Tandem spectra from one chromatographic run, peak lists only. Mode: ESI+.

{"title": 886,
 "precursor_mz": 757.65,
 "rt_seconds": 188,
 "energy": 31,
 "peak_mz": [746.64, 744.73, 743.86, 712.69, 707.91, 707.13, 703.43, 675.10, 674.44, 648.09, 630.24, 606.43, 601.15, 600.45, 577.19, 563.89, 560.30, 559.26, 542.16, 478.26, 460.19, 377.39],
 "rel_int": [11, 22, 23, 64, 100, 29, 16, 18, 22, 13, 15, 28, 12, 13, 22, 81, 16, 28, 11, 21, 15, 12]}

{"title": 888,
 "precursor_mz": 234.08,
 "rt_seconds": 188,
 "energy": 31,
 "peak_mz": [217.15],
 "rel_int": [100]}

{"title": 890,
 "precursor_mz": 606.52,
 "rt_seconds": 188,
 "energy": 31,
 "peak_mz": [596.35, 595.66, 594.83, 591.67, 588.74, 587.25, 582.96, 578.29, 577.24, 567.03, 564.58, 563.84, 562.80, 560.27, 559.20, 558.13, 535.33, 534.71, 532.06, 492.07, 478.09, 201.01],
 "rel_int": [17, 30, 50, 26, 14, 12, 10, 10, 31, 17, 32, 100, 26, 8, 23, 9, 10, 22, 8, 11, 9, 12]}

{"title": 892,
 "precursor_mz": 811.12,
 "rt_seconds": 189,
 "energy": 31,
 "peak_mz": [801.02, 800.10, 799.17, 796.15, 792.03, 791.36, 787.92, 785.25, 779.24, 777.52, 776.90, 776.14, 773.21, 766.27, 762.31, 760.76, 745.17, 744.39, 742.05, 706.70, 624.41, 551.45],
 "rel_int": [54, 46, 51, 27, 44, 29, 34, 100, 30, 26, 32, 30, 55, 30, 30, 43, 29, 28, 32, 29, 31, 38]}

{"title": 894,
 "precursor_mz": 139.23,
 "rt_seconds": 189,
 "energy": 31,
 "peak_mz": [139.15, 121.07, 112.13, 111.16, 109.95, 107.11, 95.18, 83.04, 81.09],
 "rel_int": [41, 100, 5, 36, 7, 12, 7, 8, 5]}

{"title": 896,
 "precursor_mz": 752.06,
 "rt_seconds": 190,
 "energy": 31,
 "peak_mz": [742.09, 738.78, 736.44, 723.81, 705.02, 702.12, 698.71, 697.64, 667.08, 647.88, 630.21, 599.07, 592.99, 586.31, 577.21, 560.15, 559.20, 556.31, 551.33, 542.04, 478.15, 377.23],
 "rel_int": [38, 16, 23, 13, 63, 100, 17, 23, 44, 25, 21, 14, 27, 14, 25, 25, 30, 72, 19, 18, 33, 12]}

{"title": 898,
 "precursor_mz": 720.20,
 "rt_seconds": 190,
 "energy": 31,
 "peak_mz": [706.10, 705.25, 699.71, 670.04, 665.52, 662.63, 661.59, 648.24, 631.40, 630.24, 624.38, 613.26, 605.19, 578.21, 577.27, 560.23, 559.14, 550.43, 514.54, 513.63, 478.18, 377.25],
 "rel_int": [14, 41, 13, 100, 18, 41, 10, 14, 10, 19, 27, 10, 10, 11, 26, 16, 36, 17, 10, 66, 21, 13]}

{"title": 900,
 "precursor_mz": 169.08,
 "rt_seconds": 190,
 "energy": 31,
 "peak_mz": [151.09, 150.09, 141.21],
 "rel_int": [100, 66, 4]}

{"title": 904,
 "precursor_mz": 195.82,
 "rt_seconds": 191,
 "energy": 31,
 "peak_mz": [178.07, 177.09, 163.94],
 "rel_int": [7, 9, 100]}

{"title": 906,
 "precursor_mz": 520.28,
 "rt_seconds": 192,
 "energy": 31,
 "peak_mz": [503.17],
 "rel_int": [100]}

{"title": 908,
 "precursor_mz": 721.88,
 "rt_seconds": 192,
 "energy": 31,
 "peak_mz": [711.55, 705.66, 679.94, 679.34, 664.03, 663.24, 660.36, 641.94, 617.16, 612.65, 611.37, 606.42, 605.82, 597.42, 571.43, 570.54, 568.61, 561.59, 556.48, 521.64, 520.92, 512.01],
 "rel_int": [53, 17, 38, 87, 23, 30, 38, 40, 37, 15, 23, 18, 42, 18, 16, 100, 24, 40, 29, 19, 50, 24]}

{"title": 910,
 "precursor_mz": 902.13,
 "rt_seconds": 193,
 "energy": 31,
 "peak_mz": [888.66, 887.71, 886.69, 878.56, 877.50, 867.59, 855.45, 853.33, 852.28, 843.32, 822.44, 816.45, 813.63, 798.69, 763.49, 760.58, 754.69, 739.42, 717.46, 605.41, 570.53, 520.92],
 "rel_int": [10, 6, 7, 9, 11, 9, 6, 24, 100, 14, 8, 8, 7, 6, 6, 6, 8, 5, 7, 7, 5, 7]}

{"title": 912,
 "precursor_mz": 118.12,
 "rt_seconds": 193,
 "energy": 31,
 "peak_mz": [72.06],
 "rel_int": [100]}

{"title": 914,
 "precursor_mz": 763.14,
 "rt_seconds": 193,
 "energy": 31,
 "peak_mz": [724.05, 691.07, 686.38],
 "rel_int": [100, 33, 4]}

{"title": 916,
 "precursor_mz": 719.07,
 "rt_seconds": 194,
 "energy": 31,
 "peak_mz": [708.23, 707.33, 706.70, 675.19, 674.51, 663.45, 655.68, 638.51, 613.71, 609.38, 606.55, 605.76, 600.71, 597.51, 570.88, 570.27, 564.29, 563.51, 561.72, 556.51, 521.02, 512.54],
 "rel_int": [21, 40, 40, 47, 100, 51, 57, 53, 39, 31, 48, 35, 30, 24, 43, 72, 28, 24, 40, 33, 63, 25]}

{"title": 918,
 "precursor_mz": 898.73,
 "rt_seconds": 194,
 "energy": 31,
 "peak_mz": [885.09, 879.29, 878.49, 877.59, 864.28, 859.80, 859.07, 850.80, 846.35, 845.29, 836.24, 818.12, 794.09, 788.22, 785.13, 763.49, 732.18, 712.84, 600.79, 570.60, 564.18, 563.36],
 "rel_int": [6, 5, 11, 10, 8, 5, 5, 7, 28, 100, 13, 10, 8, 5, 5, 7, 8, 5, 5, 5, 5, 6]}

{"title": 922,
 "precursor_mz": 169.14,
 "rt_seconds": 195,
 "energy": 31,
 "peak_mz": [151.08, 150.08, 141.05],
 "rel_int": [100, 61, 5]}

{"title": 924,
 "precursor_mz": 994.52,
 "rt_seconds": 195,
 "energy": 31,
 "peak_mz": [950.54, 927.87, 890.34, 883.85, 866.52, 860.93, 822.50],
 "rel_int": [9, 38, 8, 7, 100, 9, 7]}

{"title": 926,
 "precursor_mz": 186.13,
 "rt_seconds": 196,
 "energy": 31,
 "peak_mz": [170.02, 169.00, 168.07, 167.07, 159.16, 158.25, 157.14, 156.20, 153.95, 153.11, 151.18, 149.23, 142.99, 141.10, 140.15, 139.34, 138.52, 126.11, 125.13, 123.13, 111.03, 110.08],
 "rel_int": [18, 91, 40, 100, 6, 8, 15, 4, 7, 7, 7, 7, 8, 13, 39, 17, 7, 11, 6, 15, 9, 94]}

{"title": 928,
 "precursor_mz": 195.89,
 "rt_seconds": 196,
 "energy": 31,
 "peak_mz": [178.07, 177.05, 163.93],
 "rel_int": [4, 6, 100]}

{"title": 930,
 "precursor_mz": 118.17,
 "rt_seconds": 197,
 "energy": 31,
 "peak_mz": [72.10],
 "rel_int": [100]}

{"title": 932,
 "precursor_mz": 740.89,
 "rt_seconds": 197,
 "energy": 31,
 "peak_mz": [731.95, 723.39, 722.68, 718.05, 691.60, 687.29, 682.55, 678.34, 677.27, 673.60, 668.60, 664.56, 661.12, 660.25, 651.36, 632.98, 624.04, 619.11, 548.20, 520.40, 515.34, 435.19],
 "rel_int": [9, 9, 8, 11, 8, 20, 97, 16, 55, 100, 85, 10, 9, 26, 11, 55, 39, 30, 21, 8, 27, 16]}

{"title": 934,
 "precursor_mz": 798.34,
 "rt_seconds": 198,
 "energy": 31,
 "peak_mz": [787.11, 784.96, 777.36, 761.21, 760.29, 754.53, 736.30, 735.66, 724.34, 717.47, 707.35, 706.31, 689.23, 679.26, 625.28, 611.31, 608.17, 607.23, 606.49, 605.53, 569.24, 568.59],
 "rel_int": [36, 40, 28, 24, 57, 35, 38, 33, 35, 72, 33, 40, 22, 58, 30, 24, 39, 38, 29, 79, 25, 100]}

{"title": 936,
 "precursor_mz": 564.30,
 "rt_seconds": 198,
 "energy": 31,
 "peak_mz": [547.21],
 "rel_int": [100]}

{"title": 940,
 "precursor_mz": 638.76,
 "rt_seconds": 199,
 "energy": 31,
 "peak_mz": [627.91, 626.41, 625.16, 621.29, 617.22, 613.34, 612.70, 611.36, 608.37, 607.39, 606.68, 605.70, 599.46, 595.15, 570.53, 569.05, 568.43, 566.39, 538.30, 529.45, 495.70, 362.72],
 "rel_int": [26, 10, 31, 8, 79, 23, 68, 100, 26, 17, 19, 58, 39, 37, 12, 63, 54, 22, 14, 13, 17, 11]}

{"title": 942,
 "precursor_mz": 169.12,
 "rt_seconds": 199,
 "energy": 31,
 "peak_mz": [151.09, 150.17, 141.13],
 "rel_int": [100, 80, 27]}

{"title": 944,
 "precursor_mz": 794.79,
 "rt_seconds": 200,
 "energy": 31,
 "peak_mz": [782.64, 781.72, 780.97, 778.37, 760.44, 755.77, 750.06, 733.07, 732.46, 724.33, 712.53, 707.28, 706.33, 679.08, 674.59, 626.30, 625.25, 608.32, 607.38, 606.59, 600.63, 564.06],
 "rel_int": [20, 19, 20, 22, 26, 74, 25, 17, 38, 30, 31, 49, 33, 17, 35, 17, 25, 27, 27, 18, 32, 100]}

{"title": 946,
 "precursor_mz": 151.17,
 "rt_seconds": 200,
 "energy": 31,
 "peak_mz": [124.18, 123.06],
 "rel_int": [24, 100]}

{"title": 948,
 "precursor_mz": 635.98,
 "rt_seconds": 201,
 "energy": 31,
 "peak_mz": [625.18, 613.65, 609.31, 608.16, 607.03, 606.34, 604.79, 601.35, 600.69, 595.99, 595.04, 591.62, 582.94, 566.95, 564.05, 562.82, 534.77, 526.15, 492.15, 488.60, 430.16, 362.63],
 "rel_int": [45, 82, 100, 24, 92, 88, 19, 35, 26, 28, 9, 51, 11, 13, 94, 18, 32, 11, 12, 9, 8, 11]}

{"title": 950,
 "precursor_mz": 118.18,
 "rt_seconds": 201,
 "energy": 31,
 "peak_mz": [72.10],
 "rel_int": [100]}

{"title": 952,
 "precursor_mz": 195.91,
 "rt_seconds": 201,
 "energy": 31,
 "peak_mz": [178.07, 177.08, 163.97],
 "rel_int": [5, 6, 100]}

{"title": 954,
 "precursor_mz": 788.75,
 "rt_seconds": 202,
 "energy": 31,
 "peak_mz": [776.55, 775.73, 770.85, 769.78, 761.62, 759.41, 749.02, 748.05, 742.17, 729.17, 728.53, 726.77, 724.29, 717.21, 716.51, 707.33, 706.23, 704.84, 608.18, 607.25, 593.15, 556.29],
 "rel_int": [27, 43, 27, 21, 22, 23, 23, 61, 31, 24, 30, 45, 23, 92, 80, 34, 35, 31, 21, 24, 24, 100]}

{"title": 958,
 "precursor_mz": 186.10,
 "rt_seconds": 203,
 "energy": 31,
 "peak_mz": [170.03, 169.05, 168.31, 167.08, 159.13, 158.11, 157.00, 154.00, 153.11, 151.17, 149.09, 143.11, 141.10, 140.15, 139.14, 138.21, 126.17, 125.33, 123.22, 111.16, 110.08, 109.07],
 "rel_int": [18, 81, 60, 100, 5, 7, 20, 10, 10, 9, 8, 10, 9, 13, 19, 7, 9, 9, 16, 10, 77, 4]}

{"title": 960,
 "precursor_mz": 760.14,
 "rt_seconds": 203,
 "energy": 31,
 "peak_mz": [751.54, 743.07, 742.36, 741.72, 737.27, 702.49, 701.55, 696.40, 686.45, 658.13, 649.59, 648.86, 604.35, 595.05, 594.09, 584.32, 583.30, 387.19, 369.12, 333.12, 330.20, 270.22],
 "rel_int": [9, 13, 16, 9, 11, 12, 72, 18, 14, 47, 23, 14, 10, 9, 100, 20, 66, 49, 9, 14, 14, 11]}

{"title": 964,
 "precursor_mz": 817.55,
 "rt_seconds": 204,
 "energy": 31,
 "peak_mz": [807.99, 801.20, 800.20, 799.48, 760.59, 759.53, 758.55, 696.61, 672.38, 658.01, 649.19, 593.98, 584.38, 583.26, 447.14, 388.23, 387.19, 369.35, 330.25, 319.14, 301.93, 270.17],
 "rel_int": [17, 10, 28, 34, 9, 35, 100, 14, 10, 19, 16, 17, 16, 69, 23, 10, 42, 11, 10, 61, 16, 9]}

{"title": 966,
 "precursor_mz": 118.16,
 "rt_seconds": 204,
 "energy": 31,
 "peak_mz": [72.06],
 "rel_int": [100]}

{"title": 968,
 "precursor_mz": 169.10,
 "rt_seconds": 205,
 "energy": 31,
 "peak_mz": [151.09, 150.10, 141.19, 136.95],
 "rel_int": [100, 78, 6, 5]}

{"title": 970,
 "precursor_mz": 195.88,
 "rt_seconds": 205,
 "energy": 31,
 "peak_mz": [178.07, 177.07, 163.94],
 "rel_int": [8, 6, 100]}

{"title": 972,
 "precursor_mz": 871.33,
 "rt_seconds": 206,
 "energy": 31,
 "peak_mz": [850.72, 846.38, 841.74, 839.48, 824.59, 821.33, 820.42, 801.07, 795.50, 783.72, 754.09, 750.41, 742.94, 715.18, 708.71, 693.58, 687.69, 665.57, 645.07, 595.60, 518.93, 518.01],
 "rel_int": [43, 45, 19, 23, 100, 25, 21, 29, 22, 33, 36, 23, 18, 20, 29, 19, 21, 33, 37, 29, 18, 97]}

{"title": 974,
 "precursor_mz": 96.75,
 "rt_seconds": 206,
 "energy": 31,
 "peak_mz": [79.03, 69.02, 68.36, 67.05, 55.16],
 "rel_int": [100, 67, 20, 5, 55]}

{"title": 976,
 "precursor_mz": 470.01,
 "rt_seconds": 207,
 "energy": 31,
 "peak_mz": [461.52, 460.55, 459.65, 457.93, 453.06, 452.26, 451.22, 448.65, 440.44, 437.86, 424.21, 423.02, 412.78, 410.95, 408.82, 406.63, 397.08, 396.11, 371.19, 340.71, 312.10, 311.20],
 "rel_int": [13, 22, 19, 15, 15, 95, 64, 13, 12, 13, 28, 24, 13, 28, 19, 12, 22, 100, 17, 13, 14, 17]}

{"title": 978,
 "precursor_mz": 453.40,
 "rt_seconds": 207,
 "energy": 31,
 "peak_mz": [436.37, 435.38, 336.23, 226.22, 210.22, 209.22],
 "rel_int": [34, 100, 7, 5, 4, 14]}

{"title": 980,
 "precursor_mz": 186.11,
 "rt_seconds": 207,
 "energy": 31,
 "peak_mz": [170.03, 169.03, 168.17, 167.08, 158.10, 157.07, 154.02, 153.13, 151.18, 149.20, 144.18, 143.04, 141.00, 140.11, 139.12, 130.25, 126.13, 124.93, 123.07, 111.07, 110.16, 109.27],
 "rel_int": [12, 77, 45, 100, 7, 18, 9, 9, 8, 9, 6, 10, 9, 10, 17, 10, 10, 6, 16, 9, 73, 5]}

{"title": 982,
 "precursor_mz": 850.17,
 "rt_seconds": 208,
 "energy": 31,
 "peak_mz": [837.67, 834.22, 832.22, 829.01, 814.80, 809.92, 809.25, 805.82, 786.52, 785.44, 784.74, 783.75, 779.23, 775.87, 759.83, 753.15, 752.12, 742.88, 723.61, 674.10, 660.30, 631.75],
 "rel_int": [36, 16, 70, 19, 17, 17, 22, 25, 27, 87, 74, 18, 14, 65, 22, 19, 100, 10, 31, 15, 12, 37]}

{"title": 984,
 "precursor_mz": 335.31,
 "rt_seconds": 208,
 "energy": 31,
 "peak_mz": [326.59, 318.18],
 "rel_int": [100, 50]}

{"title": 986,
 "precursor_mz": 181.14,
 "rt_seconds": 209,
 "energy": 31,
 "peak_mz": [135.10, 134.15, 133.12],
 "rel_int": [34, 100, 50]}

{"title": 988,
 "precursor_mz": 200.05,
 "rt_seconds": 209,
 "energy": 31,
 "peak_mz": [183.13, 182.10, 181.09, 172.14, 171.10, 167.05, 154.02, 125.16, 124.09, 111.22, 100.09, 74.21],
 "rel_int": [29, 100, 26, 4, 4, 6, 61, 14, 7, 5, 6, 14]}

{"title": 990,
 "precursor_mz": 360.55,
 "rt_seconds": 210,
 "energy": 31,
 "peak_mz": [360.21, 343.21, 342.20, 341.22, 340.14, 339.22, 331.13, 329.27, 328.30, 317.21, 316.48, 315.09, 314.23, 313.18, 312.25, 311.20, 301.52, 299.29, 298.22, 297.18, 296.30],
 "rel_int": [7, 10, 66, 61, 16, 6, 6, 6, 6, 38, 13, 5, 23, 81, 100, 64, 5, 5, 4, 10, 7]}

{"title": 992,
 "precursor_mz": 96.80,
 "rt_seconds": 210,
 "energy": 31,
 "peak_mz": [80.35, 79.26, 69.17, 68.12, 67.25],
 "rel_int": [12, 12, 100, 8, 26]}

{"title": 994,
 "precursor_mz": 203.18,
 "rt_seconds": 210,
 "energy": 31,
 "peak_mz": [185.26, 160.09, 159.07, 158.06],
 "rel_int": [10, 16, 100, 8]}

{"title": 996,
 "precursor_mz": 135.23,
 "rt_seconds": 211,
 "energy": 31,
 "peak_mz": [135.13, 89.14],
 "rel_int": [20, 100]}

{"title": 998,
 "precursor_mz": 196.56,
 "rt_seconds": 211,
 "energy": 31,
 "peak_mz": [180.20, 179.19, 178.14, 169.11, 168.10, 165.15, 164.08, 163.11, 161.27, 154.14, 151.08, 150.26, 135.09],
 "rel_int": [6, 54, 100, 7, 6, 11, 36, 26, 4, 4, 4, 6, 13]}

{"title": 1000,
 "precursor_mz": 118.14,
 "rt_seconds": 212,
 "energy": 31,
 "peak_mz": [72.09],
 "rel_int": [100]}

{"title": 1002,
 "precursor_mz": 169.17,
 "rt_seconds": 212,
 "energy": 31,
 "peak_mz": [151.12, 150.14, 141.15, 137.09, 123.23],
 "rel_int": [100, 72, 8, 5, 4]}

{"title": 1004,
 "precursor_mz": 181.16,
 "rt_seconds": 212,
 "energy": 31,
 "peak_mz": [149.00, 135.11, 134.16, 133.16, 132.32],
 "rel_int": [13, 22, 100, 63, 5]}

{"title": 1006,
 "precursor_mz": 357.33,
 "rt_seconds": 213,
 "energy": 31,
 "peak_mz": [348.60, 340.80, 340.17],
 "rel_int": [100, 4, 82]}

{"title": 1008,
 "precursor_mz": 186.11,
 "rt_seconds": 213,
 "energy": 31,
 "peak_mz": [170.02, 169.03, 168.19, 167.07, 158.16, 157.03, 154.05, 153.04, 151.22, 149.15, 143.05, 141.08, 140.14, 139.11, 138.07, 126.20, 125.04, 123.20, 111.12, 110.08],
 "rel_int": [12, 66, 36, 100, 8, 20, 5, 7, 8, 7, 8, 7, 10, 14, 6, 6, 5, 10, 6, 66]}

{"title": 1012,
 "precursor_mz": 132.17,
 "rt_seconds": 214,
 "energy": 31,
 "peak_mz": [86.11],
 "rel_int": [100]}

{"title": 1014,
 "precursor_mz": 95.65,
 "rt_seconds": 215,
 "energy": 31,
 "peak_mz": [81.22, 80.29, 73.21, 68.11, 67.16],
 "rel_int": [8, 32, 18, 17, 100]}

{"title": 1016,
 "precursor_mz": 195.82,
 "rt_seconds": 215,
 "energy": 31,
 "peak_mz": [178.07, 177.09, 164.00, 163.35],
 "rel_int": [10, 11, 100, 16]}

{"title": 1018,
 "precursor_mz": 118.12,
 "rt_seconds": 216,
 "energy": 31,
 "peak_mz": [72.09],
 "rel_int": [100]}

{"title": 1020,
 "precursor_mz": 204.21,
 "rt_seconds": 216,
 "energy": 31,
 "peak_mz": [111.06, 94.07],
 "rel_int": [17, 100]}

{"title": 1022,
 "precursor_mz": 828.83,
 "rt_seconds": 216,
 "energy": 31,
 "peak_mz": [816.49, 813.02, 812.39, 811.18, 803.19, 800.36, 798.74, 781.41, 779.76, 776.74, 753.15, 712.43, 707.88, 647.56, 465.91],
 "rel_int": [4, 9, 17, 6, 100, 5, 5, 49, 4, 6, 44, 10, 29, 6, 5]}

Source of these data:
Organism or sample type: Rattus norvegicus
Instrument: Thermo Q Exactive Orbitrap
Material: brain tissue
Method: positive mode, reversed phase C18-PFP
Sample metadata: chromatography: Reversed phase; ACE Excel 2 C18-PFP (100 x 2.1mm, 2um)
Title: Cocaine administration and withdrawal
Repository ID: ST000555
